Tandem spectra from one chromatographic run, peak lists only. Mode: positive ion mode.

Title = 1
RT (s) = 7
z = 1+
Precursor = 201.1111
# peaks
101.100;0.033,
111.119;0.260,
129.120;0.976,
147.063;0.060,
153.199;0.022,
154.987;0.035,
157.059;0.022,
169.044;0.164,
173.100;0.058,
183.116;1.000

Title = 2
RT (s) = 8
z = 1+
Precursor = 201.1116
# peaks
101.121;0.029,
111.116;0.304,
129.090;1.000,
147.091;0.083,
153.200;0.022,
155.016;0.028,
157.104;0.027,
165.201;0.023,
169.027;0.192,
172.976;0.049,
183.107;0.944

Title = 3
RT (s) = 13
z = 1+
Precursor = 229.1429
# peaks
111.088;0.065,
129.100;0.364,
141.140;0.044,
147.113;0.461,
193.193;0.123,
197.113;0.034,
211.179;1.000

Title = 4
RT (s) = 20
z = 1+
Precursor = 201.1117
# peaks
111.089;0.292,
129.104;1.000,
147.087;0.077,
155.090;0.029,
157.021;0.022,
168.988;0.192,
173.073;0.054,
183.091;0.942

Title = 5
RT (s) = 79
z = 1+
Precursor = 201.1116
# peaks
101.128;0.037,
111.124;0.268,
129.104;0.990,
147.109;0.068,
155.116;0.032,
157.043;0.020,
165.215;0.021,
169.042;0.169,
173.102;0.038,
183.124;1.000

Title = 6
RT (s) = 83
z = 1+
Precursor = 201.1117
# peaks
101.125;0.043,
111.111;0.291,
129.079;0.936,
147.116;0.064,
155.014;0.034,
157.048;0.026,
169.038;0.181,
173.108;0.036,
183.146;1.000

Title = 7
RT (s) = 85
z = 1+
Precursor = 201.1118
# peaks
111.111;0.300,
129.065;1.000,
147.095;0.066,
155.024;0.033,
157.132;0.022,
165.129;0.021,
169.002;0.145,
173.043;0.031,
183.103;0.976

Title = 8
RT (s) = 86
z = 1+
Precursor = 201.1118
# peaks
101.138;0.039,
111.103;0.303,
129.105;0.891,
147.084;0.070,
153.121;0.020,
155.036;0.046,
165.101;0.023,
169.018;0.155,
173.045;0.028,
183.082;1.000

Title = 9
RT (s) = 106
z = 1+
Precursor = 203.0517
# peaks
81.062;0.320,
83.075;0.439,
113.152;0.069,
143.068;1.000,
148.063;0.022,
155.117;0.051,
157.197;0.034,
167.084;0.030,
185.134;0.262

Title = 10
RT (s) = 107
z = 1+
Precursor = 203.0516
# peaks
80.993;0.134,
82.999;0.216,
143.038;1.000,
144.083;0.035,
159.157;0.034,
185.143;0.326

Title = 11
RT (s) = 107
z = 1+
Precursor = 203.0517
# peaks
83.077;0.098,
113.073;0.108,
121.143;0.023,
129.158;0.098,
142.987;1.000,
159.046;0.051,
171.061;0.034,
185.123;0.127

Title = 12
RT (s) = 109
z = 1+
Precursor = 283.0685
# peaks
141.115;0.042,
153.012;0.414,
157.170;0.032,
165.072;0.032,
214.845;0.150,
217.144;0.140,
219.159;0.147,
222.991;0.069,
224.995;0.099,
239.126;1.000,
240.106;0.041,
245.024;0.060,
247.060;0.059,
251.165;0.034,
265.309;0.031

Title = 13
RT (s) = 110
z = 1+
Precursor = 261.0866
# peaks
84.103;0.032,
131.120;0.307,
153.089;0.094,
155.165;0.053,
157.130;1.000,
158.098;0.046,
174.018;0.267,
177.122;0.048,
181.099;0.039,
217.141;0.031,
243.091;0.084

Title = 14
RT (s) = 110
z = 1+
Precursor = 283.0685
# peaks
140.892;0.040,
152.942;0.349,
157.178;0.046,
214.881;0.124,
217.127;0.183,
219.183;0.169,
222.959;0.029,
224.902;0.044,
239.041;1.000,
240.096;0.050,
244.845;0.045,
246.787;0.037,
265.209;0.034

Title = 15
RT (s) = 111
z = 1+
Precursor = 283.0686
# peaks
141.013;0.036,
152.966;0.372,
157.051;0.050,
165.072;0.030,
206.997;0.030,
214.893;0.131,
217.192;0.175,
219.206;0.105,
223.062;0.052,
224.907;0.107,
237.028;0.025,
239.070;1.000,
240.210;0.104,
245.083;0.064,
246.923;0.108

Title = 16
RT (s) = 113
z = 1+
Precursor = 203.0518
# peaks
83.094;0.068,
143.125;1.000,
156.953;0.061,
157.992;0.104,
158.914;0.026,
159.881;0.108,
171.001;0.046,
175.133;0.026,
185.102;0.794

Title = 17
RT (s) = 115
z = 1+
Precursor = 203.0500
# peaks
83.074;0.106,
113.099;0.114,
120.909;0.041,
130.956;0.051,
143.080;1.000,
146.074;0.045,
175.028;0.119,
185.077;0.797

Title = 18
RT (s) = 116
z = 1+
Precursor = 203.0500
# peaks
83.096;0.054,
113.116;0.155,
131.145;0.042,
134.060;0.035,
143.033;1.000,
146.096;0.050,
156.887;0.037,
158.064;0.085,
159.156;0.126,
185.108;0.664

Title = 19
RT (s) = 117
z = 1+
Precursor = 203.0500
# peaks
70.010;0.037,
80.995;0.027,
83.021;0.085,
130.120;0.102,
143.094;0.730,
145.025;0.030,
146.116;0.034,
147.142;0.041,
158.174;1.000,
159.131;0.183,
168.158;0.021,
172.124;0.119,
185.092;0.351,
185.950;0.051

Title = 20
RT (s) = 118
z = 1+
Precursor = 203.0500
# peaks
88.101;0.269,
115.132;0.176,
132.138;0.051,
133.131;0.389,
143.102;0.139,
158.124;0.653,
160.082;0.024,
172.087;1.000,
185.173;0.126,
186.152;0.025

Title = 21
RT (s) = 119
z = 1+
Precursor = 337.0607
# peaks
132.064;0.076,
138.154;0.069,
146.108;0.037,
160.096;0.032,
175.077;0.242,
178.019;0.036,
189.129;0.021,
203.108;1.000,
204.019;0.739,
213.105;0.030,
217.078;0.664,
221.092;0.120,
233.087;0.192,
235.126;0.031,
247.103;0.967,
261.135;0.020,
275.137;0.062,
277.126;0.028,
279.110;0.644,
291.105;0.134,
293.139;0.127,
319.226;0.029

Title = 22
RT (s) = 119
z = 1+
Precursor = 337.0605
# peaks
132.034;0.070,
138.075;0.071,
146.067;0.047,
160.040;0.037,
175.059;0.223,
178.036;0.043,
190.012;0.020,
203.083;1.000,
204.025;0.735,
205.055;0.021,
213.137;0.026,
217.061;0.666,
221.081;0.105,
233.052;0.191,
235.188;0.031,
247.096;0.914,
248.051;0.030,
261.097;0.021,
275.097;0.068,
277.129;0.025,
279.126;0.616,
291.105;0.137,
293.123;0.122,
319.127;0.025

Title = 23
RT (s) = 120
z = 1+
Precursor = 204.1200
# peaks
60.092;0.118,
85.054;1.000,
144.135;0.053,
145.049;0.789

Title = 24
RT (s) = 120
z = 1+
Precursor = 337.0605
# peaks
132.049;0.078,
138.086;0.070,
146.029;0.049,
160.088;0.044,
175.055;0.232,
178.021;0.036,
203.097;1.000,
204.031;0.746,
205.026;0.028,
213.035;0.025,
217.081;0.633,
221.089;0.122,
233.079;0.200,
235.074;0.036,
247.119;0.904,
248.218;0.031,
261.130;0.023,
275.228;0.062,
277.146;0.026,
278.097;0.023,
279.151;0.581,
280.083;0.029,
291.083;0.152,
293.186;0.112,
319.216;0.021

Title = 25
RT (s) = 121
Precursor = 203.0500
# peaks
70.069;0.071,
80.962;0.042,
100.138;0.380,
110.053;0.042,
112.996;0.045,
115.068;0.381,
116.130;0.515,
120.086;0.033,
125.167;0.179,
141.144;0.061,
143.102;0.919,
150.102;0.130,
158.977;0.040,
160.002;0.069,
172.108;0.954,
185.136;1.000,
186.175;0.026,
188.150;0.044

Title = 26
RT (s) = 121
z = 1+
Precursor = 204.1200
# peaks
60.103;0.146,
85.052;1.000,
144.223;0.068,
145.081;0.864

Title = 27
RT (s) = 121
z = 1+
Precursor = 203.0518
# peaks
83.077;0.085,
88.088;0.239,
100.119;0.344,
113.106;0.139,
114.096;0.052,
116.148;0.502,
127.092;0.053,
143.044;1.000,
148.044;0.031,
157.014;0.054,
159.097;0.154,
171.113;0.043,
172.138;0.448,
175.168;0.050,
183.999;0.029,
185.175;0.569,
186.152;0.118

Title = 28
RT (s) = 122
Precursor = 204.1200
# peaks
60.091;0.152,
85.029;1.000,
144.108;0.070,
145.070;0.846

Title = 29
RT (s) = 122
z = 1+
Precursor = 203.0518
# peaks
81.113;0.114,
113.107;0.064,
130.156;0.054,
131.014;0.020,
143.155;1.000,
172.162;0.337,
173.176;0.025,
184.162;0.043,
185.173;0.436

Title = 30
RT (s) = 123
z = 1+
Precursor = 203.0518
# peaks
70.102;0.075,
83.060;0.062,
113.093;0.031,
114.029;0.026,
125.143;0.145,
127.077;0.039,
140.151;0.025,
142.994;1.000,
143.912;0.077,
158.169;0.440,
172.181;0.616,
175.139;0.107,
185.039;0.371

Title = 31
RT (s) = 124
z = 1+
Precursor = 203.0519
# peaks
83.043;0.105,
100.119;0.332,
113.105;0.077,
116.042;0.363,
125.144;0.258,
126.059;0.111,
132.027;0.044,
133.132;0.302,
143.156;1.000,
146.113;0.025,
158.091;0.845,
159.173;0.041,
170.934;0.024,
172.223;0.443,
185.200;0.593,
186.022;0.022

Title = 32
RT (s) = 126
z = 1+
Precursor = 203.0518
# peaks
113.072;0.033,
116.157;0.409,
129.007;0.053,
143.129;1.000,
146.114;0.044,
160.083;0.042,
161.139;0.029,
172.191;0.456,
174.981;0.147,
185.147;0.344,
188.036;0.058

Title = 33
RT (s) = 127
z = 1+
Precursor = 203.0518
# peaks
70.007;0.066,
83.071;0.053,
100.121;0.124,
113.000;0.042,
116.108;0.437,
125.100;0.087,
132.054;0.022,
142.958;1.000,
159.124;0.133,
171.197;0.032,
172.214;0.516,
175.078;0.056,
185.114;0.711

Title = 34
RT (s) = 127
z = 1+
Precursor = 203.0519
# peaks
70.004;0.120,
79.098;0.029,
83.057;0.053,
102.031;0.068,
113.063;0.086,
130.080;0.021,
132.052;0.038,
133.133;0.356,
143.086;0.974,
145.007;0.053,
158.133;0.717,
172.085;1.000,
175.075;0.553,
185.078;0.638,
188.109;0.039

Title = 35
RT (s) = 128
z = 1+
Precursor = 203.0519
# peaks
72.083;0.042,
83.111;0.063,
85.098;0.034,
100.120;0.277,
112.955;0.078,
114.106;0.063,
116.084;0.437,
125.110;0.105,
126.132;0.205,
143.160;0.988,
144.010;0.028,
147.035;0.047,
149.949;0.180,
157.017;0.027,
159.074;0.084,
160.040;0.102,
161.104;0.023,
165.177;0.042,
171.128;0.047,
172.110;1.000,
173.157;0.284,
175.107;0.291,
185.164;1.000,
186.090;0.042

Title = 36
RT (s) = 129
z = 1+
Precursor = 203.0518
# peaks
83.093;0.069,
113.155;0.027,
114.090;0.055,
143.118;1.000,
144.170;0.024,
158.208;0.742,
159.183;0.207,
165.208;0.051,
172.101;0.743,
184.165;0.056,
185.094;0.217,
188.153;0.107

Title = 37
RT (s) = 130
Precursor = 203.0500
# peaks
71.037;0.062,
83.119;0.080,
112.038;0.052,
113.053;0.061,
115.143;0.237,
118.019;0.032,
125.136;0.233,
133.088;0.665,
143.083;1.000,
144.139;0.070,
147.074;0.039,
157.057;0.036,
159.140;0.160,
160.036;0.105,
161.189;0.094,
172.090;0.816,
175.136;0.215,
176.059;0.022,
185.016;0.722,
186.188;0.141,
188.016;0.037

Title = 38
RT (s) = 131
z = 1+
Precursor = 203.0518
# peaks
70.069;0.029,
83.093;0.070,
100.080;0.571,
112.922;0.075,
115.132;0.401,
116.154;0.497,
117.142;0.116,
125.125;0.179,
126.098;0.408,
130.047;0.154,
143.105;0.856,
147.133;0.070,
150.092;0.195,
159.040;0.034,
160.095;0.138,
161.108;0.096,
172.178;1.000,
185.049;0.981,
186.195;0.233,
188.054;0.110

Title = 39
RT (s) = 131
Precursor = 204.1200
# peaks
60.060;0.130,
85.023;1.000,
144.148;0.054,
145.042;0.839

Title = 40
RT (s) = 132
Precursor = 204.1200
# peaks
60.075;0.125,
85.046;1.000,
144.154;0.064,
145.104;0.850

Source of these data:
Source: Homo sapiens
Mass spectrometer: LTQ Orbitrap Velos (Thermo Scientific)
Material: maternal plasma
Title: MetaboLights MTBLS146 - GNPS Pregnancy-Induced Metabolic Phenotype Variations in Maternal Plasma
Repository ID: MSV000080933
